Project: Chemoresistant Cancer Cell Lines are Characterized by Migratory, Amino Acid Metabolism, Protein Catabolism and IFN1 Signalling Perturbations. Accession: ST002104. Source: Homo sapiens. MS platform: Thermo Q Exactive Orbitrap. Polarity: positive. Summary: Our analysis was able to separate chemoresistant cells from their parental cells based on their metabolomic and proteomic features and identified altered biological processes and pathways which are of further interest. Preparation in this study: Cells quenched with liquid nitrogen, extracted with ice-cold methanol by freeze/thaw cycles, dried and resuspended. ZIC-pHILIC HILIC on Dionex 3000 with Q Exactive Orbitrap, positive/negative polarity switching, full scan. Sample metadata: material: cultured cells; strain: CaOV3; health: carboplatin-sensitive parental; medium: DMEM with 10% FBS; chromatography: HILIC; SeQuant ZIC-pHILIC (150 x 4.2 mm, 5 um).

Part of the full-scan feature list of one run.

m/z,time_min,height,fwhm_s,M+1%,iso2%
224.1283,9.90,1.8e6,24,-,-
130.9665,9.90,1.6e6,34,-,-
349.2648,9.90,1.5e6,22,-,-
232.1547,9.90,1.1e6,17,-,-
190.1073,9.90,1.1e6,12,-,-
156.0770,9.91,1.9e6,23,-,-
168.0655,9.91,1.9e6,24,-,-
787.6015,9.91,1.9e6,32,-,-
417.7747,9.91,1.5e6,18,-,-
85.0282,9.91,1.1e6,11,-,-
147.0763,9.91,1.1e6,19,-,-
400.2432,9.91,1.1e6,14,-,-
328.8421,9.93,2.3e6,20,-,-
296.1323,9.93,1.9e6,12,-,-
325.8482,9.93,1.8e6,12,-,-
166.0270,9.94,2.7e6,7,-,-
323.8503,9.94,1.7e6,17,-,-
599.4011,9.94,1.6e6,21,-,-
167.1755,9.94,1.5e6,5,-,-
759.5699,9.94,1.2e6,20,-,-
262.1288,9.94,1.0e6,16,-,-
144.9941,9.96,1.7e6,11,-,-
217.0031,9.96,1.6e6,14,-,-
245.1498,9.96,1.6e6,13,-,-
116.0708,9.96,1.2e6,10,-,-
144.0660,9.96,1.1e6,19,-,-
374.0329,9.96,9.9e5,9,-,-
162.0760,9.97,4.2e6,18,-,-
281.8208,9.97,1.3e6,17,-,-
114.0552,9.99,5.9e6,19,-,-
341.2623,9.99,4.5e6,22,-,-
371.1448,9.99,1.7e6,15,-,-
132.0863,10.00,3.1e6,8,-,-
104.0708,10.00,1.7e6,13,-,-
194.0850,10.00,1.1e6,13,-,-
228.0978,10.02,5.2e6,14,-,-
141.1138,10.02,1.5e6,21,-,-
194.1175,10.02,1.4e6,20,-,-
171.0766,10.03,4.0e6,15,-,-
288.2533,10.03,1.4e6,26,-,-
132.0650,10.05,2.5e6,7,-,-
182.0813,10.06,2.6e6,11,-,-
264.1078,10.06,1.7e6,13,-,-
85.0282,10.06,1.0e6,8,-,-
286.0897,10.08,2.8e6,14,-,-
395.2019,10.08,1.2e6,11,-,-
130.0601,10.08,1.1e6,10,-,-
158.0815,10.09,3.9e6,14,-,-
176.0918,10.09,1.7e6,19,-,-
327.8467,10.09,1.0e6,17,-,-
283.8188,10.11,1.7e6,22,-,-
281.0743,10.11,1.1e6,8,-,-
301.1507,10.11,9.6e5,6,-,-
392.1486,10.12,3.1e6,12,-,-
164.0378,10.15,1.9e6,16,-,-
303.1243,10.17,1.0e6,11,-,-
322.1666,10.18,2.2e6,13,-,-
208.0987,10.18,1.4e6,6,-,-
205.1185,10.20,3.9e6,14,-,-
687.2137,10.20,2.6e6,14,-,-
475.3257,10.21,4.5e6,39,34,-
455.1537,10.21,1.5e6,15,-,-
86.0996,10.21,1.4e6,12,-,-
85.0283,10.23,2.1e6,12,-,-
346.0919,10.24,1.4e6,10,-,-
430.1858,10.24,1.3e6,5,-,-
453.1528,10.26,2.6e6,14,-,-
237.0484,10.27,5.3e6,10,-,-
586.2997,10.27,5.2e6,9,35,45
206.1282,10.27,3.9e6,18,-,-
204.1034,10.27,2.3e6,14,-,-
489.1898,10.27,1.8e6,15,-,-
458.1489,10.27,1.6e6,6,-,-
358.0946,10.27,1.4e6,29,-,-
132.1393,10.29,6.9e6,4,-,-
131.3352,10.29,3.4e6,6,-,-
454.1527,10.29,3.3e6,18,-,-
701.4913,10.29,2.5e6,17,-,-
223.0328,10.29,2.4e6,15,-,-
456.1513,10.29,1.7e6,16,-,-
460.2004,10.29,1.5e6,12,-,-
810.6016,10.29,1.4e6,19,-,-
112.0870,10.29,1.3e6,23,-,-
647.2134,10.29,1.3e6,8,-,-
194.0235,10.29,1.1e6,5,-,-
535.1978,10.30,1.6e6,6,-,-
476.1356,10.30,1.3e6,14,-,-
343.1894,10.32,4.2e6,29,-,-
222.0957,10.32,2.5e6,19,-,-
146.9866,10.32,1.5e6,10,-,-
475.1344,10.32,1.4e6,9,-,-
458.2031,10.33,3.7e6,12,42,-
86.1054,10.33,1.7e6,15,-,-
86.0870,10.33,1.3e6,19,-,-
203.0815,10.35,4.5e6,15,-,-
329.1049,10.35,1.1e6,8,-,-
280.1230,10.35,1.1e6,12,-,-
131.3383,10.36,3.9e6,9,-,-
132.8723,10.36,3.8e6,9,-,-
132.1274,10.36,3.0e6,7,-,-
